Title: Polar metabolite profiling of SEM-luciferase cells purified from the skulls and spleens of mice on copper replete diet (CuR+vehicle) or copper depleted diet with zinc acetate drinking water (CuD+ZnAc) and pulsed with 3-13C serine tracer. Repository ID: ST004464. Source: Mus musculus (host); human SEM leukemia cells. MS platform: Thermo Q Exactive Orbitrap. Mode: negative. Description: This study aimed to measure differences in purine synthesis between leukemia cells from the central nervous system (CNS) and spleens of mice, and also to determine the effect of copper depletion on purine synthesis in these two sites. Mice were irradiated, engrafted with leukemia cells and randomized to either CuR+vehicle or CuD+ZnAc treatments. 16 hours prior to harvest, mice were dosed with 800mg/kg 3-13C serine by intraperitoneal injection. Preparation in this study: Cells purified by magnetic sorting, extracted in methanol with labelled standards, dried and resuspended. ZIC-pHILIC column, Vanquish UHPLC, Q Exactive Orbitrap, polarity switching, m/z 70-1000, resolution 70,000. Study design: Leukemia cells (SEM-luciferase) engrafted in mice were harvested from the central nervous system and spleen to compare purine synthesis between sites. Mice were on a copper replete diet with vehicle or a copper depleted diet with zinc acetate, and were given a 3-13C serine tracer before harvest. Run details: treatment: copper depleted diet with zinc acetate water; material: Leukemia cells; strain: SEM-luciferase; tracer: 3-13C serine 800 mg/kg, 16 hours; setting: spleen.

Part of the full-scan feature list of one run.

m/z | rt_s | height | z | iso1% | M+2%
343.021 | 543 | 1.5e6 | - | - | -
229.987 | 543 | 5.4e5 | - | - | -
105.997 | 543 | 5.0e5 | - | - | -
85.004 | 543 | 4.2e5 | - | - | -
227.202 | 543 | 3.9e5 | - | - | -
275.014 | 543 | 3.6e5 | - | - | -
675.074 | 545 | 2.2e6 | 1 | 40 | -
397.965 | 545 | 7.8e5 | - | - | -
446.035 | 545 | 7.0e5 | - | - | -
385.017 | 545 | 7.0e5 | - | - | -
207.051 | 545 | 5.8e5 | - | - | -
153.020 | 545 | 4.8e5 | - | - | -
345.046 | 545 | 3.5e5 | - | - | -
129.056 | 545 | 2.9e5 | - | - | -
176.994 | 546 | 1.9e6 | - | - | -
127.999 | 546 | 1.4e6 | - | - | -
183.971 | 546 | 1.3e6 | - | - | -
295.886 | 546 | 1.2e6 | - | - | -
389.035 | 546 | 1.1e6 | - | - | -
78.959 | 546 | 1.0e6 | - | - | -
327.034 | 546 | 9.2e5 | - | - | -
192.989 | 546 | 9.0e5 | - | - | -
233.031 | 546 | 6.5e5 | - | - | -
108.004 | 546 | 5.5e5 | - | - | -
566.981 | 546 | 5.3e5 | - | - | -
130.015 | 546 | 4.4e5 | - | - | -
170.010 | 546 | 4.4e5 | - | - | -
123.009 | 546 | 3.6e5 | - | - | -
319.032 | 546 | 3.6e5 | - | - | -
327.181 | 546 | 3.6e5 | - | - | -
354.074 | 546 | 3.5e5 | - | - | -
112.004 | 546 | 2.8e5 | - | - | -
82.030 | 546 | 2.6e5 | - | - | -
356.994 | 547 | 3.4e6 | - | - | -
152.989 | 547 | 2.2e6 | - | - | -
249.062 | 547 | 1.1e6 | - | - | -
495.081 | 547 | 7.7e5 | - | - | -
334.127 | 547 | 5.3e5 | - | - | -
189.052 | 547 | 3.5e5 | - | - | -
313.166 | 547 | 3.4e5 | - | - | -
198.005 | 547 | 3.1e5 | - | - | -
112.041 | 547 | 2.8e5 | - | - | -
366.069 | 547 | 2.6e5 | - | - | -
158.018 | 547 | 2.3e5 | - | - | -
267.073 | 548 | 1.5e6 | - | - | -
392.053 | 548 | 9.3e5 | - | - | -
175.090 | 548 | 6.1e5 | - | - | -
219.051 | 548 | 5.5e5 | - | - | -
210.983 | 548 | 4.6e5 | - | - | -
137.941 | 548 | 4.3e5 | - | - | -
201.041 | 548 | 3.2e5 | - | - | -
341.027 | 548 | 2.9e5 | - | - | -
341.110 | 548 | 2.7e5 | - | - | -
202.036 | 548 | 2.6e5 | - | - | -
386.067 | 549 | 1.5e6 | 1 | 26 | -
177.993 | 549 | 1.1e6 | - | - | -
213.002 | 549 | 9.5e5 | - | - | -
189.041 | 549 | 5.3e5 | - | - | -
229.013 | 549 | 5.2e5 | - | - | -
200.021 | 549 | 3.9e5 | - | - | -
311.063 | 549 | 3.5e5 | - | - | -
114.056 | 549 | 3.2e5 | - | - | -
219.969 | 549 | 2.6e5 | - | - | -
218.031 | 550 | 2.9e6 | - | - | -
178.992 | 550 | 5.2e5 | - | - | -
137.025 | 550 | 5.0e5 | - | - | -
199.171 | 550 | 4.3e5 | - | - | -
231.956 | 550 | 3.4e5 | - | - | -
144.002 | 550 | 2.3e5 | - | - | -
96.978 | 551 | 5.9e5 | - | - | -
407.045 | 551 | 4.5e5 | - | - | -
511.076 | 551 | 4.1e5 | - | - | -
423.079 | 551 | 3.9e5 | - | - | -
409.009 | 551 | 3.5e5 | - | - | -
529.086 | 551 | 3.1e5 | - | - | -
381.982 | 551 | 2.7e5 | - | - | -
124.041 | 551 | 2.7e5 | - | - | -
153.031 | 551 | 2.4e5 | - | - | -
197.978 | 553 | 1.1e6 | - | - | -
173.498 | 553 | 1.0e6 | - | - | -
191.011 | 553 | 7.7e5 | - | - | -
374.087 | 553 | 6.4e5 | - | - | -
259.023 | 553 | 4.4e5 | - | - | -
115.040 | 553 | 3.4e5 | - | - | -
374.054 | 553 | 3.1e5 | - | - | -
248.079 | 553 | 2.7e5 | - | - | -
383.065 | 553 | 2.7e5 | - | - | -
348.002 | 554 | 2.9e6 | - | - | -
487.102 | 554 | 1.6e6 | 1 | 14 | -
381.046 | 554 | 1.4e6 | - | - | -
147.023 | 554 | 6.5e5 | - | - | -
499.062 | 554 | 5.3e5 | - | - | -
230.959 | 554 | 3.2e5 | - | - | -
265.148 | 554 | 3.1e5 | - | - | -
347.004 | 555 | 1.1e6 | - | - | -
324.033 | 555 | 9.6e5 | - | - | -
205.160 | 555 | 8.9e5 | - | - | -
586.994 | 555 | 8.7e5 | - | - | -
235.046 | 555 | 2.4e5 | - | - | -
156.031 | 556 | 4.4e5 | - | - | -
348.999 | 556 | 3.1e5 | - | - | -
516.060 | 556 | 2.8e5 | - | - | -
171.103 | 556 | 2.3e5 | - | - | -
584.125 | 557 | 4.9e5 | - | - | -
232.946 | 557 | 3.6e5 | - | - | -
246.043 | 557 | 3.0e5 | - | - | -
164.981 | 557 | 2.9e5 | - | - | -
265.057 | 558 | 2.2e6 | 1 | 14 | -
217.017 | 558 | 1.4e6 | - | - | -
164.057 | 558 | 1.3e6 | - | - | -
166.044 | 558 | 9.4e5 | - | - | -
186.953 | 558 | 9.2e5 | - | - | -
295.068 | 558 | 7.6e5 | - | - | -
418.045 | 558 | 6.8e5 | - | - | -
294.994 | 558 | 5.1e5 | - | - | -
167.989 | 558 | 3.6e5 | - | - | -
187.062 | 558 | 3.1e5 | - | - | -
412.052 | 558 | 2.7e5 | - | - | -
325.034 | 558 | 2.5e5 | - | - | -
147.020 | 558 | 2.4e5 | - | - | -
515.057 | 559 | 1.6e6 | - | - | -
566.115 | 559 | 6.0e5 | - | - | -
212.508 | 559 | 3.7e5 | - | - | -
275.042 | 561 | 1.1e6 | - | - | -
533.067 | 561 | 7.7e5 | - | - | -
640.033 | 561 | 7.5e5 | - | - | -
853.058 | 561 | 6.8e5 | - | - | -
263.018 | 561 | 4.0e5 | - | - | -
319.049 | 561 | 3.8e5 | - | - | -
113.013 | 561 | 3.5e5 | - | - | -
84.009 | 561 | 3.4e5 | - | - | -
381.033 | 561 | 3.1e5 | - | - | -
91.717 | 561 | 3.1e5 | - | - | -
147.078 | 561 | 3.0e5 | - | - | -
154.994 | 561 | 3.0e5 | - | - | -
216.020 | 561 | 2.7e5 | - | - | -
392.097 | 561 | 2.1e5 | - | - | -
425.005 | 562 | 2.8e6 | - | - | -
411.049 | 562 | 2.1e6 | - | - | -
119.035 | 562 | 2.0e6 | - | - | -
130.999 | 562 | 1.6e6 | - | - | -
336.328 | 562 | 9.4e5 | 1 | 37 | -
191.028 | 562 | 8.7e5 | - | - | -
129.024 | 562 | 8.5e5 | - | - | -
210.029 | 562 | 6.4e5 | - | - | -
601.072 | 562 | 4.3e5 | - | - | -
174.963 | 562 | 4.2e5 | - | - | -
436.056 | 562 | 3.8e5 | - | - | -
344.033 | 562 | 3.4e5 | - | - | -
214.985 | 562 | 3.4e5 | - | - | -
128.980 | 562 | 3.2e5 | - | - | -
161.036 | 562 | 2.2e5 | - | - | -
297.244 | 562 | 2.1e5 | - | - | -
365.054 | 563 | 1.2e6 | - | - | -
448.006 | 563 | 8.7e5 | - | - | -
258.039 | 563 | 8.6e5 | - | - | -
502.981 | 563 | 6.9e5 | - | - | -
820.088 | 563 | 6.6e5 | - | - | -
251.018 | 563 | 6.6e5 | - | - | -
183.007 | 563 | 6.5e5 | - | - | -
599.022 | 563 | 6.2e5 | - | - | -
118.999 | 563 | 5.8e5 | - | - | -
335.044 | 563 | 5.0e5 | - | - | -
617.033 | 563 | 4.9e5 | - | - | -
396.973 | 563 | 4.2e5 | - | - | -
541.087 | 563 | 4.1e5 | - | - | -
583.062 | 563 | 3.8e5 | - | - | -
465.067 | 563 | 2.9e5 | - | - | -
293.013 | 563 | 2.7e5 | - | - | -
405.030 | 564 | 2.1e6 | - | - | -
443.015 | 564 | 1.5e6 | - | - | -
73.030 | 564 | 1.3e6 | - | - | -
441.051 | 564 | 1.3e6 | 1 | 22 | -
197.977 | 564 | 8.6e5 | - | - | -
299.040 | 564 | 5.8e5 | - | - | -
346.047 | 564 | 3.5e5 | - | - | -
410.961 | 564 | 3.2e5 | - | - | -
154.063 | 564 | 2.8e5 | - | - | -
124.023 | 564 | 2.8e5 | - | - | -
151.003 | 564 | 2.3e5 | - | - | -
343.030 | 565 | 2.2e6 | - | - | -
290.968 | 565 | 1.2e6 | - | - | -
361.040 | 565 | 1.1e6 | - | - | -
466.003 | 565 | 7.3e5 | - | - | -
86.001 | 565 | 6.5e5 | - | - | -
118.023 | 565 | 6.2e5 | - | - | -
563.071 | 565 | 4.5e5 | - | - | -
538.084 | 565 | 4.0e5 | - | - | -
135.051 | 565 | 3.0e5 | - | - | -
168.955 | 565 | 2.5e5 | - | - | -
461.026 | 565 | 2.4e5 | - | - | -
213.982 | 566 | 3.3e6 | - | - | -
152.981 | 566 | 3.2e6 | - | - | -
423.041 | 566 | 3.0e6 | - | - | -
129.025 | 566 | 9.0e5 | - | - | -
342.077 | 566 | 8.2e5 | - | - | -
422.076 | 566 | 5.9e5 | - | - | -
301.019 | 566 | 5.0e5 | - | - | -
487.022 | 566 | 4.8e5 | - | - | -
362.043 | 566 | 4.8e5 | - | - | -
